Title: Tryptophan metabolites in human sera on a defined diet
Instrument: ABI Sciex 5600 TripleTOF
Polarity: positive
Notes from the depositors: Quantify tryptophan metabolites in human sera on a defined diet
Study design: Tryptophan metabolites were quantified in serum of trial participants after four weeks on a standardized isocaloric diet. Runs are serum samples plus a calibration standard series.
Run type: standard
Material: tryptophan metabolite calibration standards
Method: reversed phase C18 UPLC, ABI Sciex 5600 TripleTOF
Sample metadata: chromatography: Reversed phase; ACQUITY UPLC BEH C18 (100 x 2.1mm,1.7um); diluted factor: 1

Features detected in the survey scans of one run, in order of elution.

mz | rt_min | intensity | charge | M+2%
305.193 | 18.94 | 7.8e2 | 1 | -
419.369 | 18.94 | 6.5e2 | - | -
193.106 | 18.94 | 6.4e2 | - | -
436.397 | 18.94 | 5.3e2 | - | -
275.197 | 18.94 | 5.3e2 | - | -
182.981 | 18.94 | 5.2e2 | - | -
126.974 | 18.94 | 4.9e2 | - | -
487.425 | 18.94 | 4.8e2 | - | -
235.195 | 18.94 | 4.7e2 | - | -
236.195 | 18.94 | 4.5e2 | - | -
255.226 | 18.94 | 4.5e2 | - | -
205.111 | 18.94 | 4.4e2 | - | -
101.973 | 18.94 | 4.4e2 | - | -
239.117 | 18.94 | 3.9e2 | - | -
136.075 | 18.94 | 3.6e2 | - | -
113.142 | 18.94 | 3.5e2 | - | -
156.138 | 18.94 | 3.5e2 | - | -
241.281 | 18.94 | 3.4e2 | - | -
429.375 | 18.94 | 3.2e2 | - | -
138.991 | 18.94 | 2.7e2 | - | -
129.066 | 18.94 | 2.6e2 | - | -
123.068 | 18.94 | 2.5e2 | - | -
97.962 | 18.94 | 2.5e2 | - | -
385.232 | 18.94 | 2.5e2 | - | -
117.970 | 18.94 | 2.5e2 | - | -
148.104 | 18.94 | 2.5e2 | - | -
55.045 | 18.98 | 5.0e2 | - | -
391.334 | 19.17 | 8.8e2 | - | -
217.130 | 19.17 | 6.0e2 | - | -
144.011 | 19.17 | 5.3e2 | - | -
173.097 | 19.17 | 5.1e2 | - | -
261.164 | 19.17 | 3.6e2 | - | -
214.942 | 19.17 | 3.5e2 | - | -
279.192 | 19.17 | 2.6e2 | - | -
429.297 | 19.17 | 2.5e2 | - | -
236.194 | 19.17 | 2.4e2 | - | -
167.087 | 19.17 | 2.4e2 | - | -
84.966 | 19.21 | 1.5e3 | - | -
335.168 | 19.21 | 6.2e2 | 1 | -
126.973 | 19.21 | 4.7e2 | 1 | -
125.998 | 19.21 | 4.3e2 | - | -
239.117 | 19.21 | 2.5e2 | 1 | -
126.980 | 19.55 | 7.4e2 | - | -
182.005 | 19.55 | 2.8e2 | - | -
108.971 | 19.55 | 2.7e2 | - | -
104.018 | 19.59 | 7.9e2 | - | -
122.975 | 19.59 | 5.5e2 | - | -
69.998 | 19.59 | 3.3e2 | - | -
68.998 | 19.59 | 2.6e2 | - | -
132.016 | 19.63 | 4.2e2 | - | -
172.996 | 19.63 | 2.7e2 | - | -
258.917 | 19.70 | 3.5e2 | - | -
102.022 | 19.74 | 1.2e3 | - | -
158.019 | 19.74 | 9.6e2 | - | -
99.976 | 19.74 | 4.1e2 | - | -
130.020 | 19.74 | 3.9e2 | - | -
131.942 | 19.74 | 2.6e2 | - | -
207.972 | 19.78 | 2.4e2 | - | -
262.889 | 19.86 | 5.9e2 | - | -
353.361 | 19.86 | 5.6e2 | - | -
